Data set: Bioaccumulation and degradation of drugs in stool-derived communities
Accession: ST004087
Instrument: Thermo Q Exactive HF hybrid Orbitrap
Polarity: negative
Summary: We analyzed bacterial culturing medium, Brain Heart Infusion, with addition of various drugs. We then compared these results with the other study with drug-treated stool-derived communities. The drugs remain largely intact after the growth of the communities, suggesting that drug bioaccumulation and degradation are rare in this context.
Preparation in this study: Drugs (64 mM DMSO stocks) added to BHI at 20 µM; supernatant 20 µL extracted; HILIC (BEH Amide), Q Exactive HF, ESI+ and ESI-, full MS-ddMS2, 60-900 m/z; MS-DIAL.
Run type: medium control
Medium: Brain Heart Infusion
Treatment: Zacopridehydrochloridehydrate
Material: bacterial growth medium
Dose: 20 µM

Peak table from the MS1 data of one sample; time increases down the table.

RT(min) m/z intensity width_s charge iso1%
2.44 399.189 1.6e5 4 - -
2.44 315.120 1.6e5 3 - -
2.44 100.039 1.5e5 4 - -
2.44 836.433 1.5e5 3 - -
2.44 275.124 1.4e5 2 - -
2.44 140.071 1.4e5 3 - -
2.44 206.057 1.4e5 3 - -
2.44 312.193 1.3e5 3 - -
2.45 259.049 1.2e6 3 1 8
2.45 287.125 1.1e6 3 1 12
2.45 302.136 7.2e5 3 1 16
2.45 78.985 6.9e5 3 - -
2.45 191.019 6.3e5 3 - -
2.45 176.002 4.2e5 3 - -
2.45 351.060 3.6e5 2 - -
2.45 156.093 3.2e5 3 - -
2.45 274.093 3.0e5 3 - -
2.45 158.045 2.8e5 3 - -
2.45 362.175 2.7e5 2 - -
2.45 243.062 2.7e5 2 - -
2.45 429.199 2.6e5 2 - -
2.45 287.968 2.6e5 2 - -
2.45 367.105 2.6e5 4 - -
2.45 442.267 2.4e5 2 - -
2.45 471.283 2.3e5 2 - -
2.45 294.083 2.3e5 2 - -
2.45 218.067 2.3e5 3 - -
2.45 157.025 2.2e5 2 - -
2.45 387.061 2.0e5 3 - -
2.45 273.109 1.8e5 3 - -
2.45 356.066 1.7e5 3 - -
2.45 419.207 1.6e5 3 - -
2.45 401.240 1.5e5 4 - -
2.45 334.978 1.5e5 3 - -
2.45 405.155 1.4e5 3 - -
2.45 338.111 1.4e5 2 - -
2.45 414.236 1.3e5 4 - -
2.46 231.098 1.1e6 3 - -
2.46 187.072 1.1e6 3 - -
2.46 445.183 8.7e5 2 1 18
2.46 187.941 8.6e5 3 - -
2.46 242.052 8.4e5 3 1 9
2.46 257.114 3.8e5 3 - -
2.46 219.077 3.2e5 2 - -
2.46 229.937 3.2e5 2 - -
2.46 617.276 2.4e5 3 - -
2.46 345.130 2.1e5 3 - -
2.46 284.045 1.8e5 3 - -
2.46 367.136 1.7e5 2 - -
2.46 392.183 1.5e5 3 - -
2.46 756.395 8.7e5 3 1 45
2.46 366.180 8.2e5 2 1 18
2.46 322.114 8.0e5 2 - -
2.46 510.267 6.9e5 3 1 25
2.46 272.162 5.9e5 3 - -
2.46 232.931 3.7e5 2 - -
2.46 459.199 3.2e5 2 - -
2.46 246.062 2.3e5 3 - -
2.46 272.024 2.0e5 2 - -
2.46 444.197 1.9e5 3 - -
2.46 267.010 1.7e5 4 - -
2.46 227.078 1.7e5 2 - -
2.46 450.246 1.5e5 2 - -
2.46 355.199 1.3e5 3 - -
2.47 142.050 1.3e6 2 - -
2.47 279.135 7.6e5 3 1 18
2.47 376.188 4.7e5 3 - -
2.47 363.178 3.6e5 3 - -
2.47 144.077 2.9e5 2 - -
2.47 316.115 2.5e5 3 - -
2.47 409.246 2.4e5 3 - -
2.47 470.262 2.3e5 3 - -
2.47 323.102 2.2e5 2 - -
2.47 314.136 2.1e5 4 - -
2.47 245.043 1.5e5 3 - -
2.47 358.198 1.5e5 2 - -
2.47 249.019 1.4e5 3 - -
2.47 144.991 1.4e5 9 - -
2.47 114.933 1.3e5 3 - -
2.48 365.120 1.0e6 1 - -
2.48 305.081 1.0e6 1 - -
2.48 409.147 9.3e5 1 - -
2.48 177.040 5.2e5 2 - -
2.48 245.096 4.5e5 2 - -
2.48 401.157 4.1e5 1 - -
2.48 201.957 3.8e5 3 - -
2.48 236.093 3.7e5 2 - -
2.48 117.928 3.3e5 2 - -
2.48 284.162 2.8e5 3 - -
2.48 131.045 2.2e5 1 - -
2.48 224.067 2.2e5 3 - -
2.48 657.326 2.2e5 3 1 41
2.48 170.045 1.8e5 4 - -
2.48 270.110 1.6e5 2 - -
2.48 393.188 1.4e6 4 1 15
2.48 221.093 1.1e6 3 1 17
2.48 297.070 5.6e5 2 - -
2.48 396.033 4.3e5 1 - -
2.48 88.039 2.9e5 2 - -
2.48 333.130 2.7e5 3 - -
2.48 260.104 2.4e5 2 - -
2.48 95.013 1.4e5 5 - -
2.49 71.013 1.3e6 5 - -
2.49 129.936 6.4e5 2 - -
2.49 226.065 4.9e5 4 - -
2.49 252.099 2.8e5 2 - -
2.49 174.926 2.4e5 2 - -
2.49 266.088 2.4e5 3 - -
2.50 99.925 5.2e5 3 - -
2.50 261.979 2.1e5 3 - -
2.50 269.112 6.4e5 5 - -
2.50 114.989 5.7e5 2 - -
2.50 860.849 4.7e5 3 1 17
2.50 690.880 4.3e5 3 - -
2.50 523.252 2.6e5 3 - -
2.50 326.124 2.1e5 4 - -
2.51 267.060 7.2e5 2 - -
2.51 335.047 3.1e5 2 - -
2.51 289.081 2.6e5 2 - -
2.51 281.112 1.8e5 3 - -
2.52 724.874 1.2e6 3 1 14
2.52 248.054 1.1e6 3 1 12
2.52 792.861 8.8e5 3 1 16
2.52 316.041 8.0e5 3 1 17
2.52 758.867 4.2e5 3 - -
2.52 826.855 3.5e5 3 - -
2.52 384.029 3.3e5 2 - -
2.52 337.100 2.9e5 5 - -
2.52 62.240 1.3e5 3 - -
2.52 759.369 1.3e5 2 - -
2.53 184.059 4.4e5 3 - -
2.53 102.956 2.1e5 5 - -
2.53 452.017 1.9e5 2 - -
2.53 391.072 2.9e5 2 - -
2.53 622.892 2.8e5 3 - -
2.53 228.049 2.2e5 4 - -
2.53 84.990 1.8e5 4 - -
2.53 353.095 1.5e5 2 - -
2.54 160.061 1.2e6 4 - -
2.54 323.084 8.1e5 2 - -
2.54 215.997 2.3e5 3 - -
2.54 495.190 2.1e5 2 - -
2.54 156.077 2.0e5 2 - -
2.54 296.135 1.7e5 2 - -
2.54 459.059 1.6e5 2 - -
2.55 132.923 1.5e6 5 - -
2.55 116.920 1.2e6 2 - -
2.55 473.208 9.7e5 3 1 16
2.55 101.933 9.4e5 4 - -
2.55 299.123 6.6e5 3 - -
2.55 272.162 5.0e5 3 - -
2.55 285.107 4.9e5 3 - -
2.55 475.181 4.7e5 3 1 22
2.55 113.925 4.7e5 3 - -
2.55 370.162 4.7e5 3 - -
2.55 145.923 4.4e5 3 - -
2.55 98.938 4.3e5 5 - -
2.55 603.948 3.7e5 2 - -
2.55 671.936 2.9e5 2 - -
2.55 142.928 2.7e5 2 - -
2.55 129.935 2.7e5 2 - -
2.55 543.169 2.4e5 2 - -
2.55 400.220 2.4e5 3 - -
2.55 102.931 2.3e5 2 - -
2.55 360.128 2.1e5 3 - -
2.55 117.918 2.0e5 4 - -
2.55 739.923 2.0e5 2 - -
2.55 489.236 1.8e5 3 - -
2.55 146.081 1.8e5 8 - -
2.55 133.923 1.8e5 4 - -
2.55 326.135 1.7e5 3 - -
2.55 277.119 1.6e5 2 - -
2.55 287.068 1.6e5 2 - -
2.55 574.225 1.4e5 2 - -
2.55 128.928 1.3e5 3 - -
2.55 105.018 1.5e6 1 - -
2.55 331.998 1.4e6 3 - -
2.55 399.985 1.2e6 2 - -
2.55 149.045 1.0e6 2 - -
2.55 173.926 7.1e5 2 - -
2.55 467.973 6.6e5 2 - -
2.55 535.960 4.5e5 3 - -
2.55 223.083 4.0e5 4 - -
2.55 201.981 3.7e5 2 - -
2.55 297.070 2.4e5 3 - -
2.55 521.187 1.8e5 2 - -
2.56 219.081 1.3e6 3 - -
2.56 227.077 1.1e6 3 - -
2.56 499.205 7.1e5 3 - -
2.56 225.124 3.0e5 4 - -
2.56 209.066 2.6e5 2 - -
2.56 270.146 2.4e5 2 - -
2.56 618.998 1.6e5 2 - -
2.56 259.149 1.3e5 2 - -
2.57 506.237 1.5e6 3 1 40
2.57 124.007 1.2e6 2 - -
2.57 381.188 9.1e5 2 - -
2.57 131.034 8.7e5 4 - -
2.57 415.035 5.5e5 2 - -
2.57 399.144 4.0e5 2 - -
